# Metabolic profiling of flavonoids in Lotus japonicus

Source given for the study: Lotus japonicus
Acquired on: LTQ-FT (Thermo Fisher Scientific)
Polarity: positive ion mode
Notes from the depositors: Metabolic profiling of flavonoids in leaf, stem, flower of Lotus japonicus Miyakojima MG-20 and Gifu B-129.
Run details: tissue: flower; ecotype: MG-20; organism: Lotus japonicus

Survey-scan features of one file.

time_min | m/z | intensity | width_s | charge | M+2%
41.06 | 692.131 | 7.8e4 | 18 | - | -
41.06 | 493.134 | 2.5e4 | 10 | - | -
41.06 | 1057.381 | 1.8e4 | 17 | - | -
41.11 | 271.188 | 4.0e4 | 18 | - | -
41.11 | 1101.655 | 1.8e4 | 9 | 1 | -
41.20 | 1110.667 | 1.9e4 | 3 | - | -
41.20 | 249.206 | 3.4e4 | 4 | - | -
41.20 | 266.232 | 3.0e4 | 8 | - | -
41.20 | 647.158 | 1.9e4 | 9 | - | -
41.20 | 577.119 | 1.6e4 | 18 | - | -
41.21 | 305.145 | 4.8e4 | 4 | - | -
41.22 | 271.188 | 3.3e4 | 13 | - | -
41.22 | 625.176 | 2.3e4 | 11 | - | -
41.26 | 570.315 | 3.9e4 | 4 | - | -
41.27 | 810.393 | 8.2e4 | 3 | - | -
41.27 | 277.141 | 4.2e4 | 4 | - | -
41.27 | 379.039 | 3.6e4 | 3 | - | -
41.30 | 378.035 | 7.0e4 | 22 | - | -
41.30 | 266.232 | 3.0e4 | 3 | - | -
41.31 | 224.554 | 2.3e4 | 10 | - | -
41.31 | 612.192 | 1.7e4 | 9 | - | -
41.34 | 919.190 | 6.0e4 | 10 | - | -
41.38 | 570.313 | 5.0e4 | 3 | - | -
41.38 | 1141.657 | 3.6e4 | 3 | - | -
41.39 | 376.038 | 7.5e4 | 25 | - | -
41.42 | 249.206 | 4.2e4 | 23 | - | -
41.42 | 271.188 | 3.1e4 | 9 | - | -
41.42 | 266.232 | 2.8e4 | 8 | - | -
41.46 | 207.159 | 1.0e5 | 3 | - | -
41.47 | 667.297 | 5.7e4 | 9 | 1 | -
41.51 | 1139.604 | 4.6e4 | 4 | - | -
41.52 | 814.968 | 1.9e4 | 3 | - | -
41.53 | 304.640 | 1.7e4 | 18 | - | -
41.55 | 376.038 | 6.4e4 | 9 | - | -
41.55 | 971.317 | 2.1e4 | 9 | 1 | -
41.55 | 343.175 | 1.9e4 | 8 | - | -
41.56 | 380.030 | 7.7e4 | 2 | - | -
41.58 | 271.188 | 2.5e4 | 5 | - | -
41.61 | 266.232 | 3.0e4 | 8 | - | -
41.67 | 376.038 | 6.9e4 | 7 | - | -
41.67 | 271.188 | 3.0e4 | 7 | - | -
41.67 | 562.843 | 1.8e4 | 59 | - | -
41.70 | 1126.641 | 2.1e4 | 2 | - | -
41.72 | 378.035 | 6.8e4 | 6 | - | -
41.74 | 249.206 | 3.6e4 | 6 | - | -
41.74 | 550.848 | 1.9e4 | 87 | - | -
41.77 | 271.188 | 2.8e4 | 6 | - | -
41.78 | 378.035 | 6.6e4 | 5 | - | -
41.79 | 570.824 | 6.0e4 | 6 | - | -
41.81 | 1139.604 | 3.5e4 | 3 | - | -
41.81 | 1126.645 | 2.1e4 | 5 | - | -
41.84 | 249.206 | 3.4e4 | 4 | - | -
41.89 | 701.359 | 2.3e4 | 9 | 1 | -
41.91 | 271.188 | 3.1e4 | 7 | - | -
41.92 | 541.216 | 3.7e4 | 2 | - | -
41.92 | 1353.631 | 1.0e5 | 11 | 1 | 30
41.92 | 943.526 | 5.9e4 | 11 | 1 | 14
41.94 | 685.833 | 2.2e4 | 12 | 2 | -
41.97 | 266.232 | 3.2e4 | 20 | - | -
41.99 | 376.038 | 7.2e4 | 23 | - | -
41.99 | 271.188 | 2.8e4 | 5 | - | -
42.02 | 249.206 | 3.9e4 | 8 | - | -
42.03 | 378.035 | 6.7e4 | 17 | - | -
42.03 | 634.185 | 2.1e4 | 12 | - | -
42.05 | 612.203 | 7.5e4 | 11 | 1 | -
42.05 | 629.230 | 3.4e4 | 9 | - | -
42.10 | 249.206 | 3.9e4 | 9 | - | -
42.10 | 266.232 | 3.0e4 | 10 | 1 | -
42.10 | 207.159 | 9.6e4 | 4 | - | -
42.10 | 570.831 | 2.8e4 | 2 | - | -
42.11 | 562.842 | 1.6e4 | 19 | - | -
42.15 | 380.031 | 9.2e4 | 2 | - | -
42.15 | 250.209 | 4.3e4 | 3 | - | -
42.16 | 698.323 | 2.2e4 | 11 | - | -
42.21 | 376.038 | 6.7e4 | 5 | - | -
42.21 | 379.036 | 3.0e4 | 4 | - | -
42.22 | 378.035 | 6.7e4 | 4 | - | -
42.24 | 271.188 | 3.0e4 | 3 | - | -
42.24 | 380.032 | 2.4e4 | 29 | - | -
42.25 | 1121.573 | 2.2e4 | 17 | 1 | -
42.26 | 540.944 | 3.6e4 | 4 | - | -
42.26 | 465.102 | 2.1e4 | 3 | - | -
42.28 | 249.206 | 3.5e4 | 7 | - | -
42.30 | 266.232 | 3.4e4 | 7 | - | -
42.31 | 271.188 | 3.4e4 | 5 | 1 | -
42.31 | 235.180 | 1.7e4 | 5 | - | -
42.32 | 570.239 | 2.8e4 | 9 | - | -
42.35 | 441.079 | 4.2e4 | 11 | - | -
42.35 | 209.549 | 2.5e4 | 11 | 2 | -
42.36 | 271.188 | 3.1e4 | 24 | - | -
42.36 | 1027.370 | 2.0e4 | 11 | 1 | -
42.39 | 628.317 | 3.7e4 | 10 | - | -
42.39 | 770.344 | 1.7e4 | 9 | - | -
42.42 | 1126.641 | 3.1e4 | 3 | - | -
42.42 | 378.035 | 6.6e4 | 8 | - | -
42.43 | 379.040 | 4.5e4 | 3 | - | -
42.45 | 633.273 | 4.1e4 | 11 | - | -
42.45 | 611.287 | 2.4e4 | 16 | - | -
42.46 | 266.232 | 3.1e4 | 10 | - | -
42.46 | 550.848 | 1.7e4 | 32 | - | -
42.48 | 377.042 | 5.0e4 | 3 | - | -
42.51 | 1125.644 | 8.3e4 | 4 | - | -
42.51 | 540.948 | 6.2e4 | 3 | - | -
42.52 | 249.206 | 4.0e4 | 12 | - | -
42.53 | 667.297 | 9.3e4 | 9 | 1 | -
42.53 | 540.612 | 1.6e4 | 3 | - | -
42.55 | 1267.594 | 4.6e4 | 10 | 1 | 29
42.57 | 973.499 | 2.7e4 | 11 | 1 | -
42.58 | 888.321 | 1.7e4 | 16 | - | -
42.60 | 266.232 | 3.2e4 | 5 | 1 | -
42.61 | 1122.576 | 2.4e4 | 14 | 1 | -
42.63 | 1275.598 | 4.0e4 | 12 | - | -
42.63 | 626.809 | 2.6e4 | 10 | 2 | -
42.63 | 941.510 | 1.7e4 | 11 | 1 | -
42.64 | 959.520 | 5.7e4 | 12 | 1 | 22
42.64 | 1121.574 | 5.0e4 | 11 | - | -
42.64 | 249.206 | 3.9e4 | 23 | - | -
42.65 | 439.357 | 2.6e4 | 3 | - | -
42.66 | 378.035 | 7.1e4 | 7 | - | -
42.68 | 266.232 | 2.9e4 | 4 | - | -
42.68 | 1276.601 | 2.5e4 | 12 | - | -
42.69 | 419.264 | 3.8e4 | 11 | 1 | -
42.69 | 401.253 | 2.2e4 | 8 | - | -
42.71 | 441.246 | 5.6e4 | 11 | - | -
42.72 | 1103.553 | 3.4e4 | 5 | - | -
42.72 | 550.848 | 2.0e4 | 16 | - | -
42.75 | 610.267 | 4.1e4 | 4 | - | -
42.75 | 377.042 | 3.6e4 | 3 | - | -
42.75 | 380.032 | 2.5e4 | 34 | - | -
42.77 | 266.232 | 3.0e4 | 9 | - | -
42.77 | 1239.600 | 3.0e4 | 11 | 1 | -
42.78 | 810.397 | 8.1e4 | 3 | - | -
42.78 | 378.035 | 6.1e4 | 4 | - | -
42.80 | 886.361 | 2.6e4 | 10 | 1 | -
42.82 | 1237.620 | 4.4e4 | 10 | 1 | -
42.82 | 1101.655 | 2.2e4 | 10 | - | -
42.86 | 260.112 | 7.9e4 | 6 | - | -
42.91 | 266.232 | 3.2e4 | 8 | - | -
42.91 | 1012.453 | 2.5e4 | 38 | - | -
42.97 | 378.035 | 6.6e4 | 7 | - | -
42.97 | 249.206 | 4.0e4 | 8 | - | -
42.98 | 570.323 | 2.4e4 | 4 | - | -
42.99 | 967.343 | 2.6e4 | 17 | - | -
42.99 | 550.848 | 2.0e4 | 33 | 1 | -
42.99 | 980.426 | 1.7e4 | 45 | - | -
43.00 | 1107.557 | 2.8e4 | 16 | 1 | -
43.02 | 266.232 | 3.2e4 | 4 | - | -
43.02 | 271.188 | 3.1e4 | 16 | - | -
43.04 | 559.362 | 1.9e4 | 99 | - | -
43.05 | 1101.655 | 2.0e4 | 6 | - | -
43.07 | 376.038 | 7.4e4 | 55 | - | -
43.07 | 266.232 | 3.2e4 | 8 | - | -
43.08 | 457.207 | 3.6e4 | 11 | 1 | -
43.08 | 271.188 | 3.0e4 | 3 | - | -
43.08 | 809.341 | 2.4e4 | 9 | 1 | -
43.08 | 805.389 | 1.9e4 | 10 | - | -
43.11 | 377.041 | 4.7e4 | 3 | - | -
43.11 | 804.385 | 4.5e4 | 10 | - | -
43.11 | 787.359 | 4.0e4 | 11 | 1 | -
43.11 | 580.333 | 1.8e4 | 8 | - | -
43.12 | 814.967 | 1.9e4 | 6 | - | -
43.15 | 804.311 | 3.1e4 | 3 | - | -
43.19 | 378.035 | 7.3e4 | 22 | - | -
43.19 | 235.180 | 1.6e4 | 9 | - | -
43.22 | 578.154 | 2.5e4 | 3 | - | -
43.22 | 570.329 | 2.1e4 | 3 | - | -
43.22 | 562.334 | 2.2e4 | 175 | - | -
43.29 | 249.206 | 3.8e4 | 14 | - | -
43.29 | 449.108 | 2.4e4 | 15 | - | -
43.33 | 559.353 | 1.9e4 | 3 | - | -
43.33 | 480.987 | 1.8e4 | 4 | - | -
43.33 | 266.232 | 3.0e4 | 4 | - | -
43.33 | 1091.562 | 2.9e4 | 11 | - | -
43.43 | 464.127 | 2.0e4 | 7 | - | -
43.44 | 249.206 | 3.7e4 | 7 | - | -
43.44 | 266.232 | 2.8e4 | 6 | - | -
43.46 | 515.115 | 8.0e4 | 10 | - | -
43.46 | 463.123 | 7.2e4 | 11 | - | -
43.47 | 1101.407 | 1.9e4 | 10 | - | -
43.49 | 1002.287 | 4.5e4 | 7 | 1 | -
43.49 | 1007.243 | 4.4e4 | 7 | 1 | -
43.49 | 516.119 | 1.8e4 | 8 | - | -
43.50 | 610.272 | 4.4e4 | 3 | - | -
43.50 | 459.222 | 8.5e4 | 11 | 1 | -
43.50 | 510.161 | 5.5e4 | 11 | 1 | -
43.50 | 493.134 | 2.7e4 | 12 | 1 | -
43.51 | 1103.424 | 3.8e4 | 3 | - | -
43.53 | 285.169 | 1.8e4 | 5 | - | -
43.54 | 1102.409 | 9.3e4 | 3 | - | -
43.54 | 679.278 | 2.2e4 | 2 | - | -
43.57 | 1011.279 | 1.6e4 | 8 | - | -
43.58 | 1101.651 | 8.7e4 | 4 | - | -
43.58 | 540.947 | 2.7e4 | 3 | - | -
43.58 | 378.035 | 6.7e4 | 7 | - | -
43.58 | 249.206 | 4.0e4 | 5 | 1 | -
43.58 | 1423.637 | 2.5e4 | 14 | 1 | -
43.58 | 974.386 | 1.8e4 | 8 | 1 | -
43.60 | 483.263 | 4.3e4 | 11 | - | -
43.60 | 266.232 | 2.7e4 | 5 | 1 | -
43.60 | 972.277 | 2.6e4 | 9 | 1 | -
43.60 | 380.032 | 2.4e4 | 17 | - | -
43.60 | 977.232 | 2.2e4 | 11 | 1 | -
43.61 | 447.222 | 7.4e4 | 11 | 1 | -
43.61 | 1121.573 | 7.3e4 | 13 | 1 | 23
43.61 | 679.296 | 3.6e4 | 10 | - | -
43.61 | 981.267 | 3.3e4 | 9 | - | -
43.61 | 1073.506 | 2.6e4 | 12 | 1 | -
43.61 | 1102.659 | 1.8e4 | 8 | - | -
43.62 | 503.179 | 4.8e4 | 3 | - | -
43.63 | 1135.552 | 5.3e4 | 12 | 1 | 22
43.63 | 951.440 | 3.1e4 | 8 | 1 | -
43.63 | 946.485 | 2.7e4 | 9 | 1 | -
43.63 | 983.377 | 2.4e4 | 8 | 1 | -
43.63 | 949.331 | 2.3e4 | 8 | 1 | -
43.63 | 302.074 | 1.7e4 | 10 | - | -
43.63 | 927.349 | 1.7e4 | 7 | - | -
43.64 | 480.150 | 7.8e4 | 13 | - | -
43.64 | 465.233 | 6.4e4 | 10 | 1 | -
43.64 | 488.218 | 3.3e4 | 11 | - | -
43.64 | 271.188 | 2.8e4 | 22 | 1 | -
43.64 | 967.405 | 2.2e4 | 9 | - | -
43.64 | 597.286 | 1.8e4 | 10 | - | -
43.64 | 973.500 | 1.7e4 | 9 | 1 | -
43.66 | 301.070 | 9.7e4 | 7 | - | -
43.66 | 1071.396 | 2.7e4 | 12 | 1 | -
43.66 | 944.375 | 2.5e4 | 8 | - | -
43.66 | 925.240 | 1.8e4 | 6 | - | -
43.66 | 948.225 | 1.7e4 | 7 | - | -
43.68 | 942.266 | 3.3e4 | 8 | 1 | -
43.68 | 266.232 | 3.1e4 | 4 | - | -
43.68 | 481.153 | 2.1e4 | 13 | - | -
43.70 | 610.274 | 5.3e4 | 6 | - | -
43.71 | 485.105 | 4.5e4 | 15 | 1 | -
43.71 | 947.221 | 2.7e4 | 9 | - | -
43.75 | 841.255 | 1.8e4 | 9 | - | -
43.82 | 378.035 | 7.0e4 | 8 | - | -
43.82 | 380.032 | 2.4e4 | 13 | - | -
43.84 | 540.611 | 5.0e4 | 3 | - | -
43.86 | 249.206 | 4.2e4 | 25 | 1 | -
43.86 | 266.232 | 3.0e4 | 11 | - | -
43.89 | 449.109 | 3.1e4 | 3 | - | -
43.96 | 266.232 | 2.9e4 | 5 | - | -
43.98 | 379.039 | 3.9e4 | 3 | - | -
43.99 | 378.035 | 6.8e4 | 15 | - | -
44.00 | 562.843 | 1.8e4 | 127 | - | -
44.05 | 665.281 | 3.5e4 | 12 | 1 | -
44.08 | 540.613 | 2.9e4 | 8 | - | -
44.08 | 249.206 | 3.6e4 | 5 | 1 | -
44.08 | 266.232 | 3.2e4 | 9 | - | -
44.08 | 507.316 | 1.7e4 | 8 | - | -
44.09 | 1127.694 | 1.9e4 | 4 | - | -
44.11 | 944.529 | 2.3e4 | 10 | - | -
44.13 | 1323.621 | 8.4e4 | 11 | 1 | 26
44.13 | 271.188 | 3.3e4 | 14 | - | -
44.14 | 380.032 | 8.0e4 | 4 | - | -
44.15 | 943.526 | 4.5e4 | 11 | - | -
44.16 | 249.206 | 3.6e4 | 5 | 1 | -
44.19 | 1101.655 | 2.2e4 | 4 | - | -
44.21 | 266.232 | 2.7e4 | 6 | - | -
44.24 | 1075.344 | 2.2e4 | 29 | 1 | -
44.29 | 378.035 | 7.5e4 | 14 | - | -
44.29 | 266.232 | 2.8e4 | 8 | 1 | -
44.29 | 1125.649 | 1.0e5 | 4 | - | -
44.33 | 578.159 | 2.5e4 | 10 | - | -
44.36 | 811.382 | 6.1e4 | 4 | - | -
44.37 | 455.094 | 6.5e4 | 5 | - | -
44.37 | 1126.639 | 3.1e4 | 4 | - | -
44.38 | 887.200 | 4.4e4 | 8 | 1 | -
44.38 | 216.556 | 3.7e4 | 7 | - | -
44.39 | 540.612 | 3.3e4 | 3 | - | -
44.39 | 271.188 | 3.2e4 | 10 | 1 | -
44.40 | 1133.342 | 2.7e4 | 3 | - | -
44.41 | 249.206 | 4.0e4 | 19 | - | -
44.44 | 1126.645 | 4.8e4 | 2 | - | -
44.44 | 271.188 | 3.5e4 | 8 | - | -
44.44 | 266.232 | 3.1e4 | 5 | - | -
44.44 | 1128.391 | 2.6e4 | 27 | - | -
44.44 | 866.824 | 2.0e4 | 7 | - | -
44.45 | 287.054 | 1.1e5 | 3 | - | -
44.45 | 1101.651 | 6.9e4 | 2 | - | -
44.45 | 664.022 | 3.6e4 | 14 | 1 | -
44.46 | 874.307 | 2.3e4 | 6 | 2 | -
44.46 | 315.897 | 1.9e4 | 14 | - | -
44.47 | 380.031 | 6.8e4 | 3 | - | -
44.47 | 817.987 | 2.0e4 | 6 | - | -
44.47 | 632.788 | 2.0e4 | 5 | - | -
44.47 | 866.322 | 2.6e4 | 8 | - | -
44.48 | 267.235 | 3.1e4 | 5 | - | -
44.48 | 473.235 | 1.9e4 | 5 | - | -
44.49 | 1284.570 | 7.2e4 | 17 | - | -
44.49 | 1407.642 | 2.8e4 | 13 | 1 | -
44.50 | 376.038 | 7.8e4 | 66 | - | -
44.50 | 632.801 | 4.7e4 | 13 | - | -
44.50 | 1265.596 | 3.0e4 | 16 | - | -
44.50 | 315.647 | 2.7e4 | 9 | 2 | -
44.50 | 1299.535 | 1.7e4 | 13 | - | -
44.52 | 266.232 | 3.0e4 | 7 | - | -
44.52 | 1441.206 | 1.6e4 | 7 | 1 | -
44.53 | 287.056 | 8.1e4 | 3 | - | -
44.53 | 660.027 | 3.0e4 | 13 | 1 | -
44.53 | 1285.573 | 2.6e4 | 18 | - | -
44.53 | 759.432 | 1.9e4 | 11 | - | -
44.53 | 681.760 | 1.9e4 | 10 | - | -
44.53 | 1101.539 | 1.7e4 | 14 | - | -
44.55 | 1115.527 | 8.1e4 | 14 | 1 | 21
44.55 | 1273.580 | 5.0e4 | 12 | - | -
44.55 | 662.024 | 4.3e4 | 16 | - | -
44.55 | 1281.061 | 2.7e4 | 13 | 1 | -
44.55 | 653.278 | 2.1e4 | 11 | - | -
44.55 | 420.861 | 1.8e4 | 16 | - | -
44.55 | 597.379 | 1.7e4 | 10 | - | -
44.55 | 685.757 | 1.7e4 | 11 | - | -
44.55 | 954.448 | 1.6e4 | 12 | - | -
44.56 | 1283.566 | 1.1e5 | 17 | - | -
44.56 | 207.160 | 9.4e4 | 3 | - | -
44.56 | 610.273 | 8.5e4 | 5 | - | -
44.56 | 686.755 | 3.8e4 | 4 | - | -
44.56 | 818.981 | 3.5e4 | 25 | - | -
44.57 | 630.794 | 1.1e5 | 16 | - | -
44.57 | 631.283 | 8.4e4 | 15 | 2 | -
44.57 | 577.155 | 5.5e4 | 106 | - | -
44.57 | 1100.535 | 5.3e4 | 13 | - | -
44.57 | 315.648 | 5.1e4 | 8 | 2 | -
44.57 | 1272.576 | 4.0e4 | 13 | 2 | -
44.57 | 1263.540 | 3.8e4 | 9 | - | -
44.57 | 315.899 | 3.1e4 | 12 | - | -
44.57 | 476.737 | 2.4e4 | 8 | 2 | -
44.57 | 420.530 | 2.2e4 | 13 | 3 | -
44.57 | 1293.042 | 1.7e4 | 8 | 2 | -
44.58 | 777.442 | 7.6e4 | 14 | 1 | -
44.58 | 642.287 | 7.3e4 | 15 | 2 | -
44.58 | 953.444 | 3.2e4 | 14 | - | -
44.58 | 420.526 | 2.5e4 | 15 | - | -
44.58 | 558.267 | 2.5e4 | 10 | - | -
44.58 | 681.258 | 2.4e4 | 12 | - | -
44.58 | 1274.081 | 2.3e4 | 12 | - | -
44.58 | 1270.099 | 2.3e4 | 8 | 2 | -
44.58 | 1280.559 | 2.2e4 | 7 | - | -
44.58 | 420.535 | 2.2e4 | 15 | 3 | -
44.58 | 1288.544 | 2.1e4 | 12 | 2 | -
44.58 | 550.848 | 2.0e4 | 82 | - | -
44.58 | 854.376 | 1.9e4 | 12 | 3 | -
44.58 | 653.780 | 1.7e4 | 12 | - | -
44.58 | 1102.658 | 1.6e4 | 8 | - | -
44.58 | 1284.069 | 1.6e4 | 14 | - | -
44.60 | 1099.532 | 8.0e4 | 13 | - | -
44.60 | 550.270 | 2.5e4 | 16 | 2 | -
44.60 | 685.256 | 2.3e4 | 14 | - | -
44.61 | 610.273 | 8.1e4 | 3 | - | -
44.61 | 662.255 | 4.1e4 | 3 | - | -
44.61 | 650.270 | 5.0e4 | 13 | 2 | -
44.61 | 266.232 | 2.6e4 | 3 | - | -
44.61 | 658.256 | 2.2e4 | 10 | - | -
44.61 | 1281.562 | 2.1e4 | 11 | - | -
44.62 | 611.290 | 2.1e4 | 4 | - | -
44.62 | 854.043 | 1.8e4 | 9 | - | -
44.63 | 955.480 | 4.9e4 | 13 | 1 | -
44.63 | 791.421 | 3.3e4 | 14 | 1 | -
44.64 | 596.169 | 2.6e4 | 44 | - | -
44.64 | 271.188 | 3.7e4 | 4 | - | -
44.66 | 266.232 | 3.1e4 | 3 | - | -
44.67 | 624.288 | 4.1e4 | 10 | 2 | -
44.67 | 1247.569 | 4.1e4 | 12 | 1 | -
44.68 | 1284.519 | 2.3e4 | 3 | - | -
44.71 | 271.188 | 3.1e4 | 6 | - | -
44.75 | 945.338 | 7.1e4 | 11 | 1 | 18
44.75 | 980.375 | 4.3e4 | 13 | - | -
44.78 | 266.232 | 3.2e4 | 8 | - | -
44.80 | 271.188 | 3.0e4 | 4 | - | -
44.80 | 981.379 | 2.3e4 | 13 | - | -
44.80 | 1101.655 | 2.1e4 | 20 | - | -
44.83 | 378.035 | 7.0e4 | 35 | - | -
44.86 | 271.188 | 2.6e4 | 7 | - | -
44.86 | 550.848 | 1.9e4 | 7 | - | -
44.87 | 377.043 | 5.1e4 | 3 | - | -
44.93 | 376.038 | 6.6e4 | 5 | - | -
44.95 | 610.273 | 7.4e4 | 3 | - | -
44.96 | 595.166 | 5.5e4 | 142 | - | -
44.96 | 624.288 | 2.0e4 | 11 | - | -
44.96 | 235.180 | 1.6e4 | 6 | - | -
44.97 | 266.232 | 2.9e4 | 6 | - | -
44.99 | 1247.568 | 4.0e4 | 10 | 1 | -
45.00 | 376.038 | 6.5e4 | 5 | - | -
45.01 | 811.418 | 9.4e4 | 125 | - | -
45.01 | 1126.637 | 5.5e4 | 4 | - | -
45.01 | 375.230 | 2.7e4 | 3 | - | -
45.02 | 378.035 | 6.8e4 | 6 | 1 | -
45.08 | 249.206 | 4.2e4 | 36 | - | -
45.08 | 540.612 | 1.9e4 | 37 | - | -
45.10 | 266.232 | 3.4e4 | 6 | - | -
45.11 | 562.843 | 2.0e4 | 63 | - | -
45.18 | 376.038 | 7.1e4 | 12 | - | -
45.18 | 1101.655 | 2.3e4 | 13 | - | -
45.18 | 550.848 | 1.9e4 | 24 | - | -
45.18 | 304.640 | 1.9e4 | 24 | 2 | -
45.18 | 570.326 | 1.9e4 | 9 | - | -
45.19 | 378.035 | 6.8e4 | 10 | - | -
45.21 | 266.232 | 2.9e4 | 14 | - | -
45.23 | 811.391 | 4.5e4 | 5 | - | -
45.23 | 1140.598 | 3.5e4 | 6 | - | -
